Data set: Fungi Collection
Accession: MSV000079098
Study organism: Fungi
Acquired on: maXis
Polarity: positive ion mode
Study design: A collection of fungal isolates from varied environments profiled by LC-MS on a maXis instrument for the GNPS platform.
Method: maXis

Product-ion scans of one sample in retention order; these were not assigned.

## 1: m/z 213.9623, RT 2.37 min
m/z,INTENSITY
97.991,9
106.998,14
107.996,6
108.996,5
116.006,38
117.007,5
125.007,11
136.999,43
137.995,4
146.006,100
147.011,14
176.006,27
177.006,4

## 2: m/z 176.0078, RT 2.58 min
m/z,INTENSITY
97.996,33
99.995,6
101.007,4
106.999,72
107.996,18
108.994,6
109.993,4
116.004,100
117.003,12
118.000,5
125.013,22
134.942,5
136.892,5
137.001,49
137.997,11
138.996,10
140.001,5
140.965,5
146.006,72
147.008,10
148.005,5
150.022,5
155.008,8

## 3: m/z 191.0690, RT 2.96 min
m/z,INTENSITY
107.049,8
118.031,5
120.945,5
125.059,6
151.038,19
152.030,4
153.006,10
189.045,4
191.069,100

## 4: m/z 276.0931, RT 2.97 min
m/z,INTENSITY
128.990,10
129.062,14
144.053,14
157.059,13
161.056,11
171.082,10
174.063,12
175.075,17
177.096,15
184.046,11
185.040,10
185.062,11
187.076,47
189.088,15
199.076,32
200.033,11
207.024,14
213.018,10
215.069,27
216.042,12
217.084,100
233.085,11
235.103,12
243.062,26
255.034,10
257.076,10
261.074,90
273.048,17

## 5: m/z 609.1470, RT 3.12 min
m/z,INTENSITY
113.027,5
205.047,5
244.063,4
247.055,4
257.059,7
259.106,5
269.072,5
271.058,6
274.085,4
275.034,6
287.053,5
289.066,10
293.113,5
297.081,9
314.963,5
315.082,100
316.086,21
317.071,6
326.024,4
333.070,6
333.094,7
335.075,5
511.107,4
529.029,5
529.114,5
533.063,5
607.144,9
609.149,13

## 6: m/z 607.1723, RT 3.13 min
m/z,INTENSITY
213.098,9
219.063,6
271.048,6
275.053,8
288.057,6
289.080,8
295.052,5
297.074,5
299.029,8
311.047,15
312.047,9
313.066,42
314.053,11
314.988,5
315.084,100
316.084,24
317.083,12
319.145,5
332.055,6
333.076,7
333.103,8
404.992,7
462.156,5
515.135,5
527.109,5
543.146,5
589.106,6
605.134,6

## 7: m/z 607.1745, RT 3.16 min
m/z,INTENSITY
243.040,3
243.068,4
287.060,3
288.053,4
289.066,6
293.084,4
297.053,3
311.028,3
312.032,5
312.070,6
313.065,30
314.062,13
315.083,100
316.086,21
317.086,10
318.078,4
318.103,5
319.020,3
331.046,5
333.096,10
334.076,6
497.074,3
501.138,3
525.098,4
543.076,5
548.106,3
605.097,4
605.132,7

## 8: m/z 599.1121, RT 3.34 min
m/z,INTENSITY
227.061,2
271.060,8
272.066,2
273.068,3
289.063,3
309.156,3
310.950,2
311.052,100
312.053,27
313.067,52
314.058,8
315.024,2
315.076,3
319.063,5
329.059,5
331.066,3
333.055,2
347.043,2
365.050,3
519.475,2
528.482,3
528.511,3
530.039,3
573.093,3
575.128,3
597.101,6
599.105,4

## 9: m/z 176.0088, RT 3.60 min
m/z,INTENSITY
89.977,3
97.995,44
98.991,8
99.985,5
101.005,5
106.046,3
107.000,62
107.997,8
116.005,81
117.002,13
118.000,6
125.009,15
127.010,4
130.000,4
137.001,66
138.001,14
140.003,3
145.111,4
146.007,100
147.007,21
147.992,6

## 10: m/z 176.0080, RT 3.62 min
m/z,INTENSITY
89.983,4
90.980,7
97.994,44
98.989,6
99.987,4
101.004,9
107.001,51
107.997,11
108.994,5
116.006,98
116.111,4
117.003,17
118.002,7
125.012,33
129.993,5
137.001,100
138.000,12
138.997,4
140.004,3
146.006,95
147.003,13
148.001,8
156.962,4

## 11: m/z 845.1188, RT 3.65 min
m/z,INTENSITY
257.041,2
275.055,100
276.057,14
277.057,2
297.036,10
298.028,5
303.030,3
312.998,8
314.007,3
315.018,3
331.012,19
332.006,3
349.017,15
350.027,6
367.031,12
368.020,2
431.046,12
432.058,5
438.042,3
568.064,4
568.566,4
571.096,2
587.047,7
588.042,4
589.041,2
605.066,11
606.016,3
606.069,4

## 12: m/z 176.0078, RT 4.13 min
m/z,INTENSITY
89.974,3
90.985,3
97.995,68
98.986,9
99.984,4
106.999,68
107.997,6
108.994,5
115.884,3
116.005,100
117.002,14
118.953,5
125.013,8
132.013,5
137.000,60
137.996,13
138.943,4
146.006,96
146.066,3
146.963,3
147.005,23
147.997,3
156.960,4

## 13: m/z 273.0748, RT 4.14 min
m/z,INTENSITY
106.999,9
116.005,5
128.058,7
146.006,5
151.000,5
157.062,5
170.072,4
171.031,5
171.090,7
174.022,5
175.078,5
184.053,5
186.074,8
194.987,7
195.024,11
197.059,6
199.043,12
199.065,6
201.042,5
212.049,5
213.057,10
214.067,6
216.042,5
227.073,18
230.045,11
241.050,9
255.061,6
273.073,100

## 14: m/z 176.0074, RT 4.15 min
m/z,INTENSITY
89.977,3
90.976,3
90.988,3
97.995,30
98.985,3
100.999,3
106.883,3
106.998,39
107.996,4
108.993,3
116.005,89
117.001,10
118.002,7
118.995,3
125.011,16
126.005,7
137.001,69
137.086,4
138.001,21
138.990,3
146.007,100
147.005,13
147.989,6
148.004,3
149.013,5
149.029,4

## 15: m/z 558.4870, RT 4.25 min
m/z,INTENSITY
200.138,27
203.059,25
245.038,30
271.063,63
273.026,43
287.065,33
312.072,27
325.036,37
455.094,37
457.105,23
466.073,27
469.083,27
471.113,32
473.090,23
479.052,26
479.097,23
481.076,56
481.093,41
482.069,23
487.124,24
497.089,100
499.063,23
499.110,30
500.061,33
515.079,37
519.448,22
525.091,53
543.097,73

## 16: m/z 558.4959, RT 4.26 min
m/z,INTENSITY
243.073,15
245.038,26
271.064,18
285.040,29
297.045,15
309.014,15
453.099,19
457.098,18
459.108,21
469.074,20
469.108,35
471.115,15
475.105,16
479.055,15
479.087,23
481.088,60
482.064,27
487.108,23
497.088,88
498.090,21
499.102,27
501.075,15
507.068,25
515.092,36
525.077,41
528.491,17
543.095,100
544.089,31

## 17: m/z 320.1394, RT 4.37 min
m/z,INTENSITY
134.979,4
162.973,100
163.978,6
180.984,68
182.979,3
198.997,10
240.987,80
241.983,10
242.987,18
258.996,6
263.133,4
318.036,4
318.306,4

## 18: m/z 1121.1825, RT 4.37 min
m/z,INTENSITY
245.045,7
469.052,6
471.112,5
497.036,7
497.091,7
499.107,16
500.086,6
515.107,11
517.122,9
525.064,5
526.077,6
543.097,11
545.103,9
561.106,100
562.105,46
563.107,12
617.071,5

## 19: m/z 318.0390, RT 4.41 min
m/z,INTENSITY
134.982,5
162.971,100
163.980,4
164.977,10
180.982,26
181.989,8
182.977,9
198.996,6
239.168,8
240.984,70
241.986,7
242.984,7
258.976,6
276.081,6

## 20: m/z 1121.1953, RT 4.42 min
m/z,INTENSITY
245.038,6
270.075,6
273.045,6
481.091,5
497.077,10
498.100,6
499.057,9
499.110,13
515.082,6
515.129,7
525.080,5
543.096,15
544.036,6
545.091,6
561.105,100
562.065,20
562.110,46
563.103,12
564.078,4
1119.257,4

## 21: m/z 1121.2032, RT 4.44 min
m/z,INTENSITY
177.054,6
245.038,4
273.043,7
325.040,4
471.112,5
481.086,8
487.120,5
489.100,4
497.088,6
498.055,4
498.091,5
499.079,7
500.067,5
500.099,5
501.087,6
515.101,4
516.073,3
517.084,6
525.064,7
526.073,3
543.094,28
544.095,11
545.132,5
561.099,100
562.107,46
563.091,10
564.095,5
564.122,7

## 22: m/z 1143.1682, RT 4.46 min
m/z,INTENSITY
298.036,5
337.031,4
561.107,16
583.087,100
584.088,38
585.037,8
585.080,7
587.083,5
601.089,6

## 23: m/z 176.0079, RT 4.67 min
m/z,INTENSITY
89.980,6
97.995,42
98.987,5
107.001,65
107.990,16
108.996,11
116.005,100
117.001,18
125.010,14
137.000,38
137.996,13
138.997,6
139.999,5
146.007,53
147.003,10
148.002,5

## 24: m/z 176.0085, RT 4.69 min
m/z,INTENSITY
97.996,44
98.993,11
99.990,6
107.000,75
107.999,10
108.995,6
115.973,6
116.005,100
117.003,21
118.009,10
125.012,25
126.999,8
136.999,57
137.998,15
138.997,11
146.009,59
147.004,10
148.004,6

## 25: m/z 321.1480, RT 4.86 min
m/z,INTENSITY
162.973,100
163.971,9
164.972,8
180.985,28
181.984,8
182.974,7
198.992,9
199.994,5
201.981,7
240.986,43
241.991,17
242.981,6
259.009,13
259.999,4
261.001,4
312.144,5
321.150,5

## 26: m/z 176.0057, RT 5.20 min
m/z,INTENSITY
97.994,26
106.999,50
107.993,6
116.005,100
117.002,11
118.937,5
125.010,13
129.997,6
137.002,29
137.995,7
138.995,5
146.005,50
147.003,11
156.964,5

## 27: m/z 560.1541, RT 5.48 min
m/z,INTENSITY
163.081,11
191.066,26
192.079,13
215.054,11
217.083,13
219.061,30
243.065,11
255.040,9
256.063,10
271.042,11
271.085,26
282.075,39
296.077,8
440.117,9
453.128,11
481.116,17
482.064,9
496.124,25
497.141,8
509.111,20
524.130,27
525.133,13
527.121,17
541.702,8
542.136,43
543.111,10
543.160,12
560.154,100

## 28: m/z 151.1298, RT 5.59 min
m/z,INTENSITY
93.074,19
108.016,10
109.007,11
110.007,9
120.077,10
134.098,63
135.102,100
136.105,26
138.015,11
151.133,37

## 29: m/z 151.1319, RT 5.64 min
m/z,INTENSITY
108.008,23
108.088,11
120.079,11
132.004,11
134.095,61
135.104,100
136.109,46
138.015,26
151.132,61

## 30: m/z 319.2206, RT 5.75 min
m/z,INTENSITY
162.974,100
163.973,10
164.975,9
180.985,43
182.977,7
183.162,8
198.962,5
240.987,55
241.962,6
241.992,9
242.979,15
259.011,5

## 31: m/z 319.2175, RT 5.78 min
m/z,INTENSITY
116.963,5
162.971,100
163.974,11
164.961,4
164.983,4
180.985,32
199.003,8
240.984,50
242.014,6
242.984,14
243.980,5
258.991,5

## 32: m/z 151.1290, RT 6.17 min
m/z,INTENSITY
107.076,6
108.018,13
110.006,9
120.081,7
121.088,5
134.097,46
135.105,100
136.105,15
151.132,20

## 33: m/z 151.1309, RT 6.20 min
m/z,INTENSITY
94.059,7
100.004,6
106.066,5
108.010,7
118.070,6
120.078,9
121.081,5
129.008,6
134.094,52
135.104,100
136.109,25
148.113,6
151.131,42

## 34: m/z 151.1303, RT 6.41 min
m/z,INTENSITY
120.077,12
121.088,7
134.095,43
135.049,8
135.103,100
136.107,10
138.018,12
139.019,8
151.131,31

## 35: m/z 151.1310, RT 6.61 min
m/z,INTENSITY
94.069,3
107.076,6
120.078,16
122.093,3
134.095,27
134.931,5
135.104,100
136.107,15
138.016,4
148.099,6
149.015,3
149.127,4
151.129,23

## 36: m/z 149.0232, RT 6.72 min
m/z,INTENSITY
105.956,7
106.063,5
106.999,5
117.062,4
120.079,12
124.016,4
133.956,7
134.096,35
135.103,100
136.108,4
138.017,5
149.019,18

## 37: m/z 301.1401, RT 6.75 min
m/z,INTENSITY
162.974,11
164.987,8
180.973,7
222.010,5
225.013,8
301.140,100

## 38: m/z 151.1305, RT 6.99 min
m/z,INTENSITY
90.004,4
91.997,3
93.067,2
106.068,2
107.066,3
118.069,4
120.079,12
121.077,3
131.999,2
133.083,2
134.094,23
135.105,100
136.106,6
151.131,19

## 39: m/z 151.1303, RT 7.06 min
m/z,INTENSITY
91.046,4
93.065,4
108.019,3
118.070,3
119.078,3
120.082,17
121.090,3
133.077,3
134.094,43
135.104,100
136.105,20
137.114,3
148.112,5
151.130,30

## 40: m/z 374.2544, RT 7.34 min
m/z,INTENSITY
95.087,4
107.088,5
112.024,10
112.992,5
130.995,12
133.100,5
149.007,8
206.113,6
223.057,5
243.141,8
263.230,9
319.190,21
322.303,4
337.202,23
338.202,6
374.257,100

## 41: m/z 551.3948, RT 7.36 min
m/z,INTENSITY
107.083,4
109.101,7
112.029,8
119.091,4
131.003,12
132.994,3
149.015,7
197.115,21
206.120,8
207.122,5
223.053,13
243.135,11
263.232,5
319.193,6
337.204,9
338.200,4
339.203,6
355.218,3
374.160,6
374.256,100
374.757,50
375.264,10
375.764,11
376.229,3
376.267,7
376.735,5
529.995,3
551.396,8

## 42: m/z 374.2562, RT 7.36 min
m/z,INTENSITY
112.030,6
113.032,4
123.113,6
131.001,10
133.101,3
135.104,3
147.120,3
149.014,5
149.128,3
167.029,4
175.138,5
197.109,3
227.030,3
243.138,12
245.228,5
263.233,8
319.199,6
337.201,11
338.192,5
374.255,100

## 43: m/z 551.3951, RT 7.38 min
m/z,INTENSITY
112.032,8
130.999,27
149.009,9
197.115,25
206.122,25
223.044,13
243.117,5
243.143,22
263.232,27
264.216,5
319.198,23
320.191,8
337.205,17
337.269,16
338.215,6
339.218,10
355.205,11
373.732,6
374.260,100
374.758,50
375.260,13
375.756,12
394.231,9
530.482,6
551.400,7

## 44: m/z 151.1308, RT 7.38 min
m/z,INTENSITY
106.067,5
107.078,3
108.013,3
118.065,5
120.082,15
122.102,4
134.094,46
135.104,100
136.108,10
148.116,3
151.131,30

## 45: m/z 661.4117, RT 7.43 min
m/z,INTENSITY
222.108,19
223.106,7
263.139,7
277.158,10
293.127,5
335.201,7
359.265,4
377.183,10
377.228,5
407.231,6
449.218,5
462.247,15
463.276,5
476.271,20
534.295,9
548.272,10
548.324,12
549.322,8
589.358,34
590.363,10
591.344,6
592.032,5
633.443,6
661.411,100

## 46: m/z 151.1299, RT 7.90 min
m/z,INTENSITY
106.062,2
120.078,12
121.080,4
134.097,27
135.103,100
136.105,16
148.114,4
151.130,34

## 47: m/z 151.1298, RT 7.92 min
m/z,INTENSITY
106.063,2
119.068,2
120.081,12
121.087,2
134.095,32
135.104,100
136.106,12
137.111,2
151.130,19

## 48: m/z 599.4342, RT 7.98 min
m/z,INTENSITY
142.947,8
239.083,6
303.211,19
304.219,7
319.125,5
319.192,73
320.184,16
320.200,16
321.234,14
322.208,10
322.242,7
323.178,9
323.234,11
337.205,100
338.212,21
339.202,9
355.206,17
583.471,6
596.314,6
596.533,6

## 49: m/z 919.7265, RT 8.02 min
m/z,INTENSITY
319.215,41
325.208,35
565.937,31
601.482,33
637.497,32
677.957,79
789.992,100
917.673,56
917.744,84

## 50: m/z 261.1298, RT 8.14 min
m/z,INTENSITY
152.948,5
181.143,7
182.169,9
261.129,100

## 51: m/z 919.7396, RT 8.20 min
m/z,INTENSITY
321.918,78
677.985,92
789.988,100
919.728,68
